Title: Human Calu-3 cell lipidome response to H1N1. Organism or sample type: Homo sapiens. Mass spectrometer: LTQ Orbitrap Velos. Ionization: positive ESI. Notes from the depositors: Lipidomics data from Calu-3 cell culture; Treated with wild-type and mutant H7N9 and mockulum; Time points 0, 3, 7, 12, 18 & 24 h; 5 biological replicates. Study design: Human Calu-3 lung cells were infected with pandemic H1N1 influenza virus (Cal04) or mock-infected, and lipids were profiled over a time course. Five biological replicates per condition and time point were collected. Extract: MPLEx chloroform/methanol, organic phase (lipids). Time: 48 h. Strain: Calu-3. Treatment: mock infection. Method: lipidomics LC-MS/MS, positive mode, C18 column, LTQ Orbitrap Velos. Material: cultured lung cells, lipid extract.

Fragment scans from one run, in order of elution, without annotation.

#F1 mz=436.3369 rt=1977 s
- mz 391.2911 abund 1.00
- mz 324.0148 abund 0.22
- mz 418.4776 abund 0.19
- mz 324.9316 abund 0.18
- mz 322.9519 abund 0.16
- mz 325.8854 abund 0.09
- mz 321.9389 abund 0.05
- mz 212.1393 abund 0.05
- mz 350.8783 abund 0.05
- mz 419.3587 abund 0.03

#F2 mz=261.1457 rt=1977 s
- mz 243.1740 abund 1.00
- mz 243.1362 abund 0.89
- mz 130.9588 abund 0.83
- mz 215.1765 abund 0.82
- mz 207.9652 abund 0.73
- mz 203.1002 abund 0.65
- mz 251.9223 abund 0.61
- mz 223.2813 abund 0.61
- mz 110.1438 abund 0.54
- mz 111.1133 abund 0.53

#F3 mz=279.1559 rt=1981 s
- mz 149.0217 abund 1.00
- mz 181.0458 abund 0.04
- mz 95.8716 abund 0.04

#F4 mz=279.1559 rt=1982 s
- mz 166.9683 abund 1.00
- mz 261.1893 abund 0.33
- mz 148.9715 abund 0.28
- mz 237.2141 abund 0.06
- mz 155.1585 abund 0.04

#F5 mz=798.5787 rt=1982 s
- mz 184.0708 abund 1.00
- mz 207.9953 abund 0.46
- mz 391.2722 abund 0.13
- mz 120.9644 abund 0.10
- mz 591.5617 abund 0.09
- mz 467.9809 abund 0.07
- mz 587.6677 abund 0.06
- mz 605.2911 abund 0.06
- mz 604.4087 abund 0.06
- mz 106.8935 abund 0.06

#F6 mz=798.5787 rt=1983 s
- mz 591.6104 abund 1.00
- mz 739.5179 abund 0.50
- mz 780.4946 abund 0.35
- mz 711.6316 abund 0.21
- mz 184.0106 abund 0.19
- mz 208.1031 abund 0.14
- mz 713.3627 abund 0.08
- mz 762.5492 abund 0.07
- mz 700.7108 abund 0.07
- mz 776.7145 abund 0.06

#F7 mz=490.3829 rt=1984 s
- mz 391.3032 abund 1.00
- mz 473.3432 abund 0.40
- mz 472.3004 abund 0.30
- mz 481.7204 abund 0.14
- mz 402.1261 abund 0.13
- mz 430.9099 abund 0.11
- mz 455.2824 abund 0.09
- mz 434.1498 abund 0.09
- mz 378.1376 abund 0.08
- mz 445.3673 abund 0.08

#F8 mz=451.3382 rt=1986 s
- mz 433.4961 abund 1.00
- mz 391.4075 abund 0.63
- mz 395.1511 abund 0.43
- mz 245.0055 abund 0.31
- mz 392.3577 abund 0.26
- mz 423.2238 abund 0.21
- mz 249.2750 abund 0.17
- mz 321.1920 abund 0.17
- mz 415.2870 abund 0.16
- mz 434.4528 abund 0.13

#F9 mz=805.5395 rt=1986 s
- mz 184.0709 abund 1.00
- mz 185.0745 abund 0.15
- mz 133.0844 abund 0.13
- mz 124.9996 abund 0.06
- mz 602.5154 abund 0.06
- mz 393.7489 abund 0.04
- mz 518.0238 abund 0.04
- mz 364.3201 abund 0.04
- mz 92.0530 abund 0.04
- mz 686.4053 abund 0.04

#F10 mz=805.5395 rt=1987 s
- mz 788.6200 abund 1.00
- mz 620.6265 abund 0.44
- mz 414.2856 abund 0.28
- mz 413.3548 abund 0.23
- mz 662.6071 abund 0.22
- mz 415.3468 abund 0.17
- mz 787.5072 abund 0.14
- mz 746.5409 abund 0.11
- mz 661.9235 abund 0.10
- mz 775.7743 abund 0.07

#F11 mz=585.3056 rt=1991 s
- mz 194.9277 abund 1.00
- mz 567.4628 abund 0.32
- mz 568.4946 abund 0.25
- mz 413.2925 abund 0.22
- mz 525.2476 abund 0.19
- mz 576.8067 abund 0.15
- mz 566.6565 abund 0.11
- mz 371.2928 abund 0.10
- mz 526.3140 abund 0.07
- mz 527.2511 abund 0.07

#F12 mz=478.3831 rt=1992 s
- mz 460.3757 abund 1.00
- mz 461.3777 abund 0.98
- mz 391.2644 abund 0.47
- mz 414.8713 abund 0.30
- mz 469.3072 abund 0.22
- mz 296.1697 abund 0.19
- mz 418.1027 abund 0.19
- mz 371.1294 abund 0.18
- mz 419.2756 abund 0.18
- mz 299.1495 abund 0.16

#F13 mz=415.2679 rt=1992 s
- mz 415.2671 abund 1.00
- mz 302.1408 abund 0.44
- mz 301.1373 abund 0.19
- mz 303.1431 abund 0.17
- mz 189.0133 abund 0.09
- mz 190.0169 abund 0.05
- mz 171.0031 abund 0.04
- mz 172.0063 abund 0.03
- mz 191.0173 abund 0.01
- mz 173.0074 abund 0.01

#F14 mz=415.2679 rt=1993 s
- mz 415.2719 abund 1.00
- mz 302.1611 abund 0.66
- mz 303.1952 abund 0.25
- mz 301.1301 abund 0.24
- mz 397.2207 abund 0.21
- mz 355.1097 abund 0.04
- mz 330.0008 abund 0.04
- mz 171.1513 abund 0.04
- mz 398.3504 abund 0.04

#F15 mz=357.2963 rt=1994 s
- mz 316.8542 abund 1.00
- mz 115.0376 abund 0.61
- mz 227.9223 abund 0.59
- mz 267.9643 abund 0.32
- mz 326.8492 abund 0.30
- mz 237.9182 abund 0.19
- mz 276.8115 abund 0.11
- mz 287.0022 abund 0.09
- mz 298.8433 abund 0.06
- mz 286.8093 abund 0.05

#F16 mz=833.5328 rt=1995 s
- mz 184.0708 abund 1.00
- mz 746.4688 abund 0.46
- mz 219.1706 abund 0.23
- mz 185.0743 abund 0.11
- mz 770.5029 abund 0.08
- mz 745.4531 abund 0.05
- mz 552.3404 abund 0.05
- mz 120.8793 abund 0.04
- mz 402.3508 abund 0.04
- mz 264.9189 abund 0.04

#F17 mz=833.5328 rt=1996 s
- mz 704.3696 abund 1.00
- mz 746.5138 abund 0.79
- mz 686.5056 abund 0.27
- mz 760.4725 abund 0.25
- mz 648.4340 abund 0.21
- mz 742.5144 abund 0.11
- mz 745.9077 abund 0.10
- mz 356.1113 abund 0.09
- mz 770.5719 abund 0.08
- mz 184.0525 abund 0.08

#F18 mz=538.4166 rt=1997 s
- mz 104.1059 abund 1.00
- mz 538.4152 abund 0.46
- mz 184.0710 abund 0.20
- mz 124.9984 abund 0.04
- mz 167.9777 abund 0.03
- mz 240.0962 abund 0.02
- mz 301.0557 abund 0.01
- mz 181.0235 abund 0.01
- mz 417.0298 abund 0.01
- mz 149.0430 abund 0.01

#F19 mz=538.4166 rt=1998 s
- mz 521.1588 abund 1.00
- mz 505.1519 abund 0.25
- mz 520.4156 abund 0.25
- mz 283.0723 abund 0.12
- mz 522.2242 abund 0.07
- mz 494.0219 abund 0.06
- mz 478.5076 abund 0.06
- mz 281.0777 abund 0.06
- mz 495.3331 abund 0.05
- mz 454.0077 abund 0.05

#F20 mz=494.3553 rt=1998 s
- mz 322.3429 abund 1.00
- mz 340.3533 abund 0.41
- mz 476.3437 abund 0.19
- mz 494.3537 abund 0.19
- mz 420.3187 abund 0.11
- mz 155.0086 abund 0.04

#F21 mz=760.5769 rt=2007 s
- mz 183.9727 abund 1.00
- mz 743.5812 abund 0.83
- mz 617.4203 abund 0.50
- mz 485.3593 abund 0.19
- mz 575.6218 abund 0.11
- mz 742.6521 abund 0.11
- mz 299.1916 abund 0.08
- mz 281.0016 abund 0.04
- mz 505.1912 abund 0.04
- mz 417.3837 abund 0.03

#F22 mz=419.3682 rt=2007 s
- mz 131.0686 abund 1.00
- mz 149.0790 abund 0.98
- mz 149.0214 abund 0.59
- mz 167.0892 abund 0.58
- mz 133.0842 abund 0.43
- mz 119.0688 abund 0.34
- mz 115.0740 abund 0.30
- mz 93.0536 abund 0.29
- mz 101.0587 abund 0.25
- mz 111.1155 abund 0.19

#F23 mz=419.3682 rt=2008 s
- mz 401.3281 abund 1.00
- mz 327.2659 abund 0.74
- mz 148.9941 abund 0.50
- mz 167.0077 abund 0.45
- mz 275.0908 abund 0.33
- mz 309.2471 abund 0.23
- mz 127.0975 abund 0.21
- mz 130.9936 abund 0.21
- mz 345.3753 abund 0.20
- mz 293.1999 abund 0.19

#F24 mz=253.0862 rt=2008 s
- mz 168.9820 abund 1.00
- mz 229.9206 abund 0.60
- mz 108.9253 abund 0.60
- mz 116.9667 abund 0.46
- mz 195.0335 abund 0.35
- mz 132.9613 abund 0.21
- mz 150.9539 abund 0.18
- mz 192.9999 abund 0.18
- mz 239.9163 abund 0.15
- mz 126.9355 abund 0.14

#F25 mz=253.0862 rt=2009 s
- mz 235.0960 abund 1.00
- mz 194.9875 abund 0.95
- mz 210.9898 abund 0.76
- mz 207.1600 abund 0.24
- mz 217.2257 abund 0.23
- mz 192.9780 abund 0.21
- mz 59.0649 abund 0.21
- mz 175.0768 abund 0.13
- mz 151.1330 abund 0.09
- mz 197.0934 abund 0.07

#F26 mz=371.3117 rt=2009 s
- mz 195.0337 abund 1.00
- mz 116.9667 abund 0.13
- mz 329.0036 abund 0.10
- mz 129.0532 abund 0.10
- mz 310.9933 abund 0.10
- mz 111.0429 abund 0.08
- mz 268.9464 abund 0.07
- mz 353.0401 abund 0.04
- mz 101.0587 abund 0.03
- mz 192.8958 abund 0.02

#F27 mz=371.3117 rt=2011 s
- mz 259.1659 abund 1.00
- mz 241.1101 abund 0.35
- mz 128.9969 abund 0.26
- mz 147.0457 abund 0.25
- mz 355.0730 abund 0.19
- mz 328.9919 abund 0.19
- mz 353.2101 abund 0.11
- mz 195.0078 abund 0.05
- mz 354.3372 abund 0.04
- mz 311.1317 abund 0.03

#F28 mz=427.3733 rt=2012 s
- mz 111.0427 abund 1.00
- mz 129.0530 abund 0.65
- mz 101.0586 abund 0.59
- mz 147.0630 abund 0.07
- mz 269.2054 abund 0.05
- mz 371.1342 abund 0.03
- mz 324.3246 abund 0.03
- mz 236.8023 abund 0.02

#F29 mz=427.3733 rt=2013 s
- mz 269.1209 abund 1.00
- mz 287.1685 abund 0.23
- mz 129.0072 abund 0.18
- mz 409.1966 abund 0.07
- mz 367.1520 abund 0.05
- mz 111.0845 abund 0.04
- mz 410.3285 abund 0.03
- mz 427.3772 abund 0.02
- mz 141.1063 abund 0.02
- mz 391.3144 abund 0.02

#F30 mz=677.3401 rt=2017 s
- mz 659.5856 abund 1.00
- mz 617.3417 abund 0.60
- mz 183.9735 abund 0.45
- mz 592.3803 abund 0.45
- mz 619.6296 abund 0.44
- mz 616.3406 abund 0.28
- mz 618.9424 abund 0.25
- mz 579.7658 abund 0.24
- mz 641.2485 abund 0.23
- mz 491.3359 abund 0.20

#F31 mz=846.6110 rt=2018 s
- mz 661.7372 abund 1.00
- mz 828.6434 abund 0.30
- mz 759.6340 abund 0.14
- mz 787.5112 abund 0.09
- mz 761.2330 abund 0.09
- mz 790.5128 abund 0.04
- mz 802.3992 abund 0.04
- mz 639.6808 abund 0.03
- mz 811.7267 abund 0.03
- mz 709.5608 abund 0.03

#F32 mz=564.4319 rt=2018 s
- mz 104.1059 abund 1.00
- mz 564.4315 abund 0.87
- mz 184.0710 abund 0.11
- mz 133.0844 abund 0.03
- mz 124.9984 abund 0.02
- mz 177.1092 abund 0.01

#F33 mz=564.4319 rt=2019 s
- mz 547.3431 abund 1.00
- mz 546.4400 abund 0.39
- mz 477.4443 abund 0.15
- mz 506.0721 abund 0.12
- mz 371.1095 abund 0.11
- mz 505.2077 abund 0.10
- mz 504.3052 abund 0.09
- mz 463.3045 abund 0.06
- mz 480.3563 abund 0.05
- mz 521.3962 abund 0.05

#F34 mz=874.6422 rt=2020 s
- mz 689.6797 abund 1.00
- mz 787.5321 abund 0.39
- mz 856.5033 abund 0.20
- mz 754.5752 abund 0.08
- mz 830.8342 abund 0.07
- mz 789.6422 abund 0.05
- mz 731.7410 abund 0.04
- mz 857.2556 abund 0.04
- mz 788.2893 abund 0.04
- mz 741.1917 abund 0.03

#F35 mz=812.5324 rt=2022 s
- mz 725.5565 abund 1.00
- mz 207.9102 abund 0.81
- mz 605.6058 abund 0.58
- mz 627.5990 abund 0.57
- mz 714.6343 abund 0.52
- mz 812.5350 abund 0.30
- mz 753.5850 abund 0.17
- mz 645.7095 abund 0.11
- mz 794.5930 abund 0.11
- mz 795.6377 abund 0.11

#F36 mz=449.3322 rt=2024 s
- mz 431.3546 abund 1.00
- mz 432.3492 abund 0.40
- mz 389.3869 abund 0.39
- mz 393.2140 abund 0.24
- mz 405.2091 abund 0.23
- mz 364.0470 abund 0.22
- mz 406.0156 abund 0.18
- mz 417.1778 abund 0.12
- mz 349.1519 abund 0.12
- mz 319.2793 abund 0.11

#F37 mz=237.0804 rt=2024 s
- mz 195.0337 abund 1.00
- mz 116.9668 abund 0.80
- mz 134.9770 abund 0.10
- mz 237.0807 abund 0.07
- mz 152.9874 abund 0.03
- mz 227.9226 abund 0.01

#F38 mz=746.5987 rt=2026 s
- mz 183.9809 abund 1.00
- mz 605.6578 abund 0.31
- mz 728.4301 abund 0.19
- mz 729.5292 abund 0.15
- mz 219.1306 abund 0.13
- mz 547.4202 abund 0.08
- mz 220.1255 abund 0.06
- mz 648.7036 abund 0.04
- mz 339.3137 abund 0.04
- mz 463.3091 abund 0.04

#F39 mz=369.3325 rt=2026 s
- mz 327.0739 abund 1.00
- mz 324.3224 abund 0.10
- mz 109.0999 abund 0.05
- mz 147.1142 abund 0.04
- mz 95.0845 abund 0.04
- mz 161.1308 abund 0.04
- mz 135.1147 abund 0.03
- mz 102.0906 abund 0.03
- mz 123.1156 abund 0.03
- mz 193.0177 abund 0.02

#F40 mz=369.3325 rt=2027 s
- mz 327.0444 abund 1.00
- mz 267.3098 abund 0.99
- mz 85.0422 abund 0.96
- mz 351.2207 abund 0.73
- mz 285.2227 abund 0.50
- mz 339.3002 abund 0.44
- mz 324.3872 abund 0.21
- mz 313.2395 abund 0.21
- mz 352.2744 abund 0.19
- mz 309.2656 abund 0.19

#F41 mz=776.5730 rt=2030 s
- mz 758.5562 abund 1.00
- mz 591.5028 abund 0.73
- mz 184.0681 abund 0.71
- mz 733.5149 abund 0.38
- mz 635.5220 abund 0.24
- mz 759.6224 abund 0.23
- mz 740.8494 abund 0.15
- mz 716.7795 abund 0.14
- mz 558.2410 abund 0.12
- mz 592.2411 abund 0.07

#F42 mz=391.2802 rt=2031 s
- mz 279.0870 abund 1.00
- mz 148.9512 abund 0.88
- mz 260.9702 abund 0.37
- mz 113.0714 abund 0.27
- mz 166.9632 abund 0.16
- mz 71.0976 abund 0.07
- mz 373.3123 abund 0.01

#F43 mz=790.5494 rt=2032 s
- mz 605.6798 abund 1.00
- mz 772.5955 abund 0.14
- mz 731.5092 abund 0.11
- mz 506.4519 abund 0.05
- mz 670.7175 abund 0.05
- mz 773.5731 abund 0.05
- mz 756.7396 abund 0.04
- mz 747.6796 abund 0.04
- mz 591.2189 abund 0.03
- mz 703.6282 abund 0.03

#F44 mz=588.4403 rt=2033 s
- mz 313.2333 abund 1.00
- mz 201.1094 abund 0.23
- mz 111.0427 abund 0.17
- mz 129.0530 abund 0.13
- mz 101.0585 abund 0.11
- mz 157.1205 abund 0.03
- mz 115.0739 abund 0.03
- mz 171.1358 abund 0.02
- mz 183.0996 abund 0.02
- mz 529.3483 abund 0.02

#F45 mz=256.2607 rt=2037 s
- mz 238.1249 abund 1.00
- mz 239.1764 abund 0.46
- mz 210.1473 abund 0.33
- mz 220.1780 abund 0.18
- mz 221.1486 abund 0.15
- mz 211.0937 abund 0.12
- mz 200.1810 abund 0.09
- mz 169.1321 abund 0.09
- mz 213.0240 abund 0.09
- mz 224.1409 abund 0.08

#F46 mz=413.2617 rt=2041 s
- mz 301.1633 abund 1.00
- mz 255.2702 abund 0.31
- mz 269.1620 abund 0.30
- mz 395.2949 abund 0.27
- mz 273.2558 abund 0.09
- mz 396.3065 abund 0.09
- mz 129.0462 abund 0.07
- mz 171.0047 abund 0.05
- mz 355.0486 abund 0.05
- mz 287.1080 abund 0.05

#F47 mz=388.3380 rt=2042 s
- mz 371.2645 abund 1.00
- mz 328.3146 abund 0.06
- mz 353.4280 abund 0.04
- mz 252.2785 abund 0.03
- mz 182.2108 abund 0.03
- mz 285.3539 abund 0.03
- mz 296.3497 abund 0.02
- mz 356.2066 abund 0.02
- mz 317.2538 abund 0.02
- mz 311.1830 abund 0.02

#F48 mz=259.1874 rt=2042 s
- mz 156.9577 abund 1.00
- mz 217.1160 abund 0.72
- mz 114.9129 abund 0.68
- mz 175.1095 abund 0.64
- mz 143.1252 abund 0.51
- mz 138.8390 abund 0.44
- mz 243.9600 abund 0.44
- mz 150.0689 abund 0.42
- mz 94.0776 abund 0.42

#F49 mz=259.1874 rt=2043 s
- mz 147.0673 abund 1.00
- mz 241.1788 abund 0.73
- mz 129.0206 abund 0.21
- mz 199.1806 abund 0.16
- mz 227.0063 abund 0.12
- mz 229.0539 abund 0.08
- mz 217.0448 abund 0.08
- mz 112.1090 abund 0.07
- mz 161.1798 abund 0.07
- mz 191.1741 abund 0.05

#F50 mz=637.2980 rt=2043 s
- mz 581.2344 abund 1.00
- mz 525.1726 abund 0.91
- mz 393.0811 abund 0.74
- mz 337.0191 abund 0.61
- mz 469.1118 abund 0.22
- mz 147.1150 abund 0.15
- mz 239.0434 abund 0.11
- mz 266.9850 abund 0.07
- mz 295.1053 abund 0.05
- mz 449.1768 abund 0.03

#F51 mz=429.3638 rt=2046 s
- mz 98.9831 abund 1.00
- mz 208.9503 abund 0.62
- mz 318.9182 abund 0.11
- mz 359.0230 abund 0.09
- mz 341.0125 abund 0.07
- mz 370.9582 abund 0.06
- mz 371.9541 abund 0.05
- mz 149.0420 abund 0.02
- mz 261.7656 abund 0.02
- mz 108.9804 abund 0.01

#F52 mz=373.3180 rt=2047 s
- mz 111.0426 abund 1.00
- mz 129.0529 abund 0.68
- mz 187.0941 abund 0.58
- mz 101.0586 abund 0.50
- mz 112.0462 abund 0.49
- mz 130.0561 abund 0.41
- mz 102.0620 abund 0.20
- mz 131.0571 abund 0.19
- mz 246.9572 abund 0.18
- mz 284.2627 abund 0.15

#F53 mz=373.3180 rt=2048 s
- mz 261.1943 abund 1.00
- mz 260.1546 abund 0.69
- mz 243.1828 abund 0.29
- mz 128.9517 abund 0.24
- mz 242.1671 abund 0.22
- mz 259.1426 abund 0.18
- mz 129.9756 abund 0.18
- mz 147.9965 abund 0.16
- mz 355.2578 abund 0.16
- mz 146.9906 abund 0.14

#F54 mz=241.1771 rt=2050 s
- mz 223.1521 abund 1.00
- mz 205.2359 abund 0.17
- mz 181.0792 abund 0.15
- mz 129.0843 abund 0.15
- mz 197.2254 abund 0.13
- mz 163.1077 abund 0.10
- mz 185.0269 abund 0.08
- mz 182.8112 abund 0.08
- mz 125.1356 abund 0.08
- mz 213.8933 abund 0.08

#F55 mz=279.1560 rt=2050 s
- mz 149.0214 abund 1.00
- mz 95.0844 abund 0.23
- mz 261.2186 abund 0.23
- mz 201.0431 abund 0.21
- mz 109.1001 abund 0.13
- mz 123.1150 abund 0.12
- mz 121.0993 abund 0.11
- mz 219.0533 abund 0.10
- mz 137.0941 abund 0.10
- mz 243.2065 abund 0.09

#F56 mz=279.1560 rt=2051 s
- mz 205.0518 abund 1.00
- mz 166.9946 abund 0.42
- mz 261.2840 abund 0.42
- mz 148.9747 abund 0.22
- mz 243.2168 abund 0.09
- mz 262.1853 abund 0.06
- mz 251.1772 abund 0.06
- mz 191.2038 abund 0.06
- mz 163.0711 abund 0.05
- mz 233.2744 abund 0.05

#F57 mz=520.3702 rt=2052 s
- mz 502.3818 abund 1.00
- mz 366.3635 abund 0.34
- mz 503.3546 abund 0.11
- mz 348.4040 abund 0.03
- mz 504.1378 abund 0.03
- mz 477.4064 abund 0.02
- mz 446.3219 abund 0.01
- mz 282.0187 abund 0.01

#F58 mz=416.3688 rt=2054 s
- mz 119.0841 abund 1.00
- mz 296.3275 abund 0.25
- mz 298.3432 abund 0.04
- mz 345.9720 abund 0.04
- mz 111.0428 abund 0.02
- mz 129.0533 abund 0.02
- mz 91.0533 abund 0.02
- mz 297.2740 abund 0.02
- mz 101.0579 abund 0.01
- mz 133.0842 abund 0.01

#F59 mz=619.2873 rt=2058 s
- mz 589.3076 abund 1.00
- mz 619.2786 abund 0.74
- mz 563.2341 abund 0.63
- mz 507.2613 abund 0.11
- mz 417.2201 abund 0.07
- mz 361.1909 abund 0.06
- mz 473.2597 abund 0.03
- mz 533.1878 abund 0.03
- mz 601.3162 abund 0.02
- mz 451.2078 abund 0.01

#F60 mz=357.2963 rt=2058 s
- mz 316.8539 abund 1.00
- mz 115.0375 abund 0.50
- mz 267.9643 abund 0.34
- mz 326.8490 abund 0.27
- mz 287.0028 abund 0.12
- mz 227.9223 abund 0.11
- mz 317.8566 abund 0.05
- mz 298.8451 abund 0.05
- mz 237.9167 abund 0.04
- mz 339.2632 abund 0.03

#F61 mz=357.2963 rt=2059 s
- mz 245.0967 abund 1.00
- mz 339.3025 abund 0.56
- mz 133.0568 abund 0.41
- mz 114.9471 abund 0.32
- mz 269.0559 abund 0.28
- mz 340.3022 abund 0.19
- mz 113.0695 abund 0.15
- mz 297.2979 abund 0.13
- mz 329.7017 abund 0.09
- mz 336.0281 abund 0.09

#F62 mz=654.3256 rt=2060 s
- mz 637.3662 abund 1.00
- mz 448.3138 abund 0.57
- mz 447.2108 abund 0.52
- mz 598.4685 abund 0.16
- mz 392.1533 abund 0.14
- mz 636.3704 abund 0.08
- mz 391.1659 abund 0.08
- mz 569.2396 abund 0.07
- mz 627.1354 abund 0.07
- mz 596.4725 abund 0.06

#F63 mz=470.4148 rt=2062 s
- mz 453.4293 abund 1.00
- mz 461.9150 abund 0.61
- mz 452.1160 abund 0.37
- mz 100.1370 abund 0.28
- mz 429.0369 abund 0.20
- mz 412.0515 abund 0.20
- mz 452.8103 abund 0.20
- mz 411.2740 abund 0.20
- mz 407.2151 abund 0.20
- mz 384.9032 abund 0.19

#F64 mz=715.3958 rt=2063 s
- mz 603.2711 abund 1.00
- mz 659.3326 abund 0.76
- mz 715.3952 abund 0.60
- mz 547.2090 abund 0.17
- mz 491.1477 abund 0.01
- mz 184.0712 abund 0.01

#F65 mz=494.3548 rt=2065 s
- mz 322.3428 abund 1.00
- mz 340.3532 abund 0.36
- mz 476.3433 abund 0.13
- mz 494.3533 abund 0.11
- mz 420.3184 abund 0.11
- mz 155.0085 abund 0.04

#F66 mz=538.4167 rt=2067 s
- mz 104.1060 abund 1.00
- mz 538.4162 abund 0.42
- mz 184.0711 abund 0.21
- mz 124.9985 abund 0.03
- mz 167.9776 abund 0.03
- mz 301.0562 abund 0.03
- mz 149.0430 abund 0.03
- mz 283.0448 abund 0.02
- mz 417.0300 abund 0.02
- mz 299.0585 abund 0.02

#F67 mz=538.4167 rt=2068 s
- mz 521.1714 abund 1.00
- mz 520.3026 abund 0.36
- mz 505.1326 abund 0.33
- mz 478.4279 abund 0.09
- mz 283.0839 abund 0.08
- mz 477.2445 abund 0.08
- mz 460.3083 abund 0.08
- mz 281.0316 abund 0.08
- mz 522.1191 abund 0.05
- mz 270.1185 abund 0.04

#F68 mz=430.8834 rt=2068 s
- mz 98.9831 abund 1.00
- mz 174.1466 abund 0.50
- mz 297.2750 abund 0.40
- mz 208.9504 abund 0.15
- mz 156.1363 abund 0.11
- mz 210.9471 abund 0.07
- mz 298.2787 abund 0.07
- mz 311.2904 abund 0.06
- mz 175.1502 abund 0.03
- mz 116.1056 abund 0.03

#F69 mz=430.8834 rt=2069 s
- mz 320.8530 abund 1.00
- mz 318.8745 abund 0.51
- mz 297.2399 abund 0.33
- mz 174.0467 abund 0.15
- mz 208.8772 abund 0.08
- mz 311.2454 abund 0.08
- mz 298.2233 abund 0.06
- mz 210.9682 abund 0.04
- mz 412.4517 abund 0.03
- mz 413.2514 abund 0.03

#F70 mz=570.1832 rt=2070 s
- mz 521.1162 abund 1.00
- mz 371.0948 abund 0.23
- mz 553.4027 abund 0.22
- mz 373.0767 abund 0.19
- mz 561.8063 abund 0.14
- mz 552.4142 abund 0.13
- mz 509.4211 abund 0.08
- mz 372.1060 abund 0.06
- mz 512.3589 abund 0.05
- mz 485.1326 abund 0.03

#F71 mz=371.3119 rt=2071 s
- mz 195.0335 abund 1.00
- mz 111.0428 abund 0.70
- mz 129.0531 abund 0.65
- mz 101.0586 abund 0.35
- mz 116.9666 abund 0.24
- mz 147.0633 abund 0.11
- mz 268.9460 abund 0.09
- mz 310.9930 abund 0.06
- mz 285.0055 abund 0.05
- mz 355.0647 abund 0.04

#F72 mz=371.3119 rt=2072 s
- mz 259.1503 abund 1.00
- mz 241.1057 abund 0.31
- mz 129.0139 abund 0.27
- mz 147.0252 abund 0.24
- mz 355.0801 abund 0.11
- mz 329.0067 abund 0.05
- mz 111.0007 abund 0.04
- mz 353.1336 abund 0.04
- mz 194.9660 abund 0.02
- mz 311.1069 abund 0.01

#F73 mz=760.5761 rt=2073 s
- mz 184.0063 abund 1.00
- mz 743.5038 abund 0.22
- mz 742.5739 abund 0.13
- mz 219.1584 abund 0.13
- mz 575.5256 abund 0.11
- mz 220.1604 abund 0.06
- mz 715.4408 abund 0.06
- mz 505.2102 abund 0.05
- mz 617.5084 abund 0.04
- mz 280.9909 abund 0.03

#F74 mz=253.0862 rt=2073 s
- mz 168.9819 abund 1.00
- mz 229.9208 abund 0.50
- mz 108.9253 abund 0.46
- mz 195.0334 abund 0.38
- mz 116.9666 abund 0.36
- mz 132.9615 abund 0.20
- mz 239.9167 abund 0.17
- mz 193.0002 abund 0.16
- mz 150.9536 abund 0.13
- mz 211.0275 abund 0.10

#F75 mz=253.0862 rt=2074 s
- mz 194.9622 abund 1.00
- mz 235.2334 abund 0.76
- mz 210.9703 abund 0.53
- mz 192.8930 abund 0.29
- mz 59.0902 abund 0.18
- mz 217.1474 abund 0.14
- mz 207.1747 abund 0.08
- mz 236.1169 abund 0.05
- mz 177.0461 abund 0.05
- mz 178.9641 abund 0.04

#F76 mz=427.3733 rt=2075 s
- mz 111.0428 abund 1.00
- mz 129.0531 abund 0.59
- mz 101.0586 abund 0.51
- mz 301.1363 abund 0.07
- mz 147.0635 abund 0.04
- mz 269.2090 abund 0.04
- mz 315.1504 abund 0.03
- mz 164.9214 abund 0.02
- mz 301.0943 abund 0.02
- mz 213.2716 abund 0.02

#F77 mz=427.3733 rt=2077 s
- mz 269.1185 abund 1.00
- mz 287.1524 abund 0.23
- mz 128.9591 abund 0.12
- mz 409.2909 abund 0.07
- mz 111.0034 abund 0.03
- mz 410.3113 abund 0.02
- mz 315.3420 abund 0.02
- mz 141.0808 abund 0.02
- mz 251.2115 abund 0.01
- mz 418.4467 abund 0.01

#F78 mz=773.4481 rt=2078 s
- mz 184.0375 abund 1.00
- mz 755.5631 abund 0.52
- mz 730.4775 abund 0.20
- mz 714.5576 abund 0.16
- mz 764.2686 abund 0.10
- mz 413.6554 abund 0.09
- mz 516.3241 abund 0.09
- mz 675.4282 abund 0.09
- mz 655.2336 abund 0.09
- mz 710.0881 abund 0.08

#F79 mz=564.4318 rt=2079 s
- mz 104.1058 abund 1.00
- mz 564.4311 abund 0.40
- mz 184.0708 abund 0.18
- mz 124.9983 abund 0.04
- mz 133.0842 abund 0.02
- mz 503.2802 abund 0.02
- mz 167.9776 abund 0.01

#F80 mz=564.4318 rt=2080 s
- mz 547.3531 abund 1.00
- mz 546.3464 abund 0.27
- mz 503.4013 abund 0.22
- mz 504.2810 abund 0.11
- mz 371.1414 abund 0.10
- mz 505.2948 abund 0.10
- mz 548.4492 abund 0.07
- mz 439.2370 abund 0.06
- mz 477.3519 abund 0.06
- mz 506.8450 abund 0.05

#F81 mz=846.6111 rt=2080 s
- mz 184.0706 abund 1.00
- mz 661.6012 abund 0.09
- mz 705.4951 abund 0.08
- mz 759.5289 abund 0.07
- mz 289.3531 abund 0.07
- mz 548.0724 abund 0.06
- mz 293.1018 abund 0.06
- mz 361.8225 abund 0.06
- mz 403.1836 abund 0.05
- mz 485.3177 abund 0.05

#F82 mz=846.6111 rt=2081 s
- mz 661.6963 abund 1.00
- mz 828.6456 abund 0.42
- mz 759.5790 abund 0.14
- mz 787.5811 abund 0.13
- mz 810.7043 abund 0.08
- mz 564.3291 abund 0.08
- mz 803.6917 abund 0.06
- mz 710.6924 abund 0.06
- mz 786.6882 abund 0.06
- mz 662.8402 abund 0.05

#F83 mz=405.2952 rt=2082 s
- mz 149.0214 abund 1.00
- mz 365.8941 abund 0.16
- mz 229.9198 abund 0.06
- mz 239.9172 abund 0.05
- mz 164.9182 abund 0.05
- mz 318.9156 abund 0.05
- mz 220.2480 abund 0.04
- mz 279.2217 abund 0.04
- mz 402.7464 abund 0.04
- mz 201.0482 abund 0.04

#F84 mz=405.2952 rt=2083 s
- mz 261.1271 abund 1.00
- mz 275.1386 abund 0.82
- mz 127.0066 abund 0.73
- mz 387.3639 abund 0.68
- mz 279.1564 abund 0.59
- mz 113.0649 abund 0.47
- mz 85.1111 abund 0.29
- mz 388.2927 abund 0.23
- mz 293.1705 abund 0.22
- mz 345.1456 abund 0.20

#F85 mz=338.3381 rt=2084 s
- mz 256.3022 abund 1.00
- mz 321.2922 abund 0.37
- mz 320.1773 abund 0.21
- mz 274.0706 abund 0.07
- mz 303.3209 abund 0.06
- mz 293.1288 abund 0.06
- mz 280.1244 abund 0.04
- mz 281.2600 abund 0.04
- mz 257.9931 abund 0.03
- mz 239.1176 abund 0.03

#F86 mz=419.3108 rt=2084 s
- mz 149.0215 abund 1.00
- mz 117.0682 abund 0.18
- mz 327.1076 abund 0.08
- mz 128.9518 abund 0.08
- mz 375.8370 abund 0.08
- mz 95.0841 abund 0.07
- mz 228.8552 abund 0.06
- mz 280.8925 abund 0.06
- mz 379.9049 abund 0.06
- mz 102.1360 abund 0.06

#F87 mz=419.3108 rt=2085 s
- mz 275.1523 abund 1.00
- mz 293.1435 abund 0.65
- mz 127.0843 abund 0.50
- mz 401.3220 abund 0.21
- mz 402.3954 abund 0.17
- mz 148.9272 abund 0.13
- mz 85.1167 abund 0.12
- mz 265.2086 abund 0.07
- mz 297.2111 abund 0.05
- mz 359.1622 abund 0.05

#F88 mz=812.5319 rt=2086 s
- mz 725.4855 abund 1.00
- mz 605.6517 abund 1.00
- mz 207.9479 abund 0.78
- mz 627.5922 abund 0.66
- mz 714.6083 abund 0.56
- mz 753.6080 abund 0.30
- mz 768.3425 abund 0.12
- mz 795.7041 abund 0.08
- mz 794.8293 abund 0.08
- mz 727.3285 abund 0.08

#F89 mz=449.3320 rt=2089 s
- mz 431.3172 abund 1.00
- mz 432.2919 abund 0.24
- mz 393.1885 abund 0.13
- mz 364.2252 abund 0.09
- mz 388.4785 abund 0.08
- mz 249.1803 abund 0.08
- mz 413.2466 abund 0.08
- mz 405.2000 abund 0.06
- mz 418.8468 abund 0.06
- mz 253.2186 abund 0.06

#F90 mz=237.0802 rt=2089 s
- mz 195.0336 abund 1.00
- mz 116.9667 abund 0.80
- mz 134.9770 abund 0.10
- mz 237.0803 abund 0.07
- mz 152.9872 abund 0.03
- mz 227.9226 abund 0.02

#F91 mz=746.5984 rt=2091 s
- mz 184.0262 abund 1.00
- mz 605.5311 abund 0.22
- mz 728.4781 abund 0.11
- mz 729.6141 abund 0.09
- mz 547.3817 abund 0.07
- mz 661.3427 abund 0.03
- mz 219.0953 abund 0.03
- mz 711.5503 abund 0.03
- mz 683.4847 abund 0.03
- mz 463.3289 abund 0.02

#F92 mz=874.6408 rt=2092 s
- mz 689.6655 abund 1.00
- mz 787.5935 abund 0.31
- mz 856.5291 abund 0.29
- mz 590.3029 abund 0.10
- mz 690.4065 abund 0.07
- mz 857.7521 abund 0.05
- mz 788.8159 abund 0.05
- mz 815.6622 abund 0.05
- mz 754.1100 abund 0.04
- mz 816.6299 abund 0.04

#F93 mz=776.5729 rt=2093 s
- mz 758.6367 abund 1.00
- mz 183.9903 abund 0.72
- mz 591.6772 abund 0.70
- mz 635.5258 abund 0.19
- mz 759.7162 abund 0.18
- mz 664.6289 abund 0.16
- mz 717.5018 abund 0.16
- mz 691.5854 abund 0.14
- mz 702.5858 abund 0.13
- mz 636.6837 abund 0.12

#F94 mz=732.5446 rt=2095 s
- mz 183.9843 abund 1.00
- mz 715.5374 abund 0.21
- mz 591.6005 abund 0.12
- mz 714.4707 abund 0.11
- mz 676.4890 abund 0.10
- mz 547.4524 abund 0.07
- mz 647.4318 abund 0.07
- mz 634.7145 abund 0.07
- mz 494.4631 abund 0.05
- mz 672.2555 abund 0.05

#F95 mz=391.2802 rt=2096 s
- mz 279.0685 abund 1.00
- mz 148.9240 abund 0.86
- mz 113.0648 abund 0.26
- mz 261.0045 abund 0.24
- mz 166.9512 abund 0.17
- mz 373.2836 abund 0.02
- mz 247.1399 abund 0.01
- mz 277.8230 abund 0.01
- mz 250.9805 abund 0.01
- mz 275.1521 abund 0.01

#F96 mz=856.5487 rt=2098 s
- mz 769.5723 abund 1.00
- mz 838.6023 abund 0.26
- mz 771.3666 abund 0.21
- mz 184.0820 abund 0.20
- mz 839.7037 abund 0.12
- mz 572.3020 abund 0.11
- mz 638.2942 abund 0.09
- mz 671.5422 abund 0.07
- mz 797.4359 abund 0.07
- mz 820.5732 abund 0.06

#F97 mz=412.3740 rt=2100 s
- mz 312.2391 abund 1.00
- mz 255.1588 abund 0.13
- mz 272.2065 abund 0.13
- mz 356.3803 abund 0.07
- mz 301.1671 abund 0.05
- mz 395.3519 abund 0.05
- mz 394.2896 abund 0.04
- mz 352.2915 abund 0.02
- mz 338.2120 abund 0.02
- mz 184.1804 abund 0.01

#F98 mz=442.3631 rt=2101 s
- mz 369.2411 abund 1.00
- mz 425.3049 abund 0.93
- mz 424.3916 abund 0.93
- mz 368.0423 abund 0.56
- mz 313.3210 abund 0.46
- mz 356.9105 abund 0.43
- mz 270.2887 abund 0.32
- mz 357.8546 abund 0.21
- mz 284.2104 abund 0.21
- mz 384.0989 abund 0.17

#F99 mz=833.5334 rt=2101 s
- mz 163.1096 abund 1.00
- mz 219.1714 abund 0.76
- mz 107.0480 abund 0.65
- mz 184.0710 abund 0.29
- mz 486.2171 abund 0.25
- mz 498.2172 abund 0.25
- mz 746.4698 abund 0.18
- mz 213.0881 abund 0.16
- mz 592.2570 abund 0.16
- mz 380.1772 abund 0.14

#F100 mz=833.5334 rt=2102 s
- mz 648.2765 abund 1.00
- mz 592.2626 abund 0.96
- mz 704.3140 abund 0.45
- mz 746.5198 abund 0.16
- mz 356.0769 abund 0.04
- mz 355.1036 abund 0.03
- mz 815.7083 abund 0.03
- mz 486.2344 abund 0.03
- mz 219.1818 abund 0.03
- mz 704.9653 abund 0.03
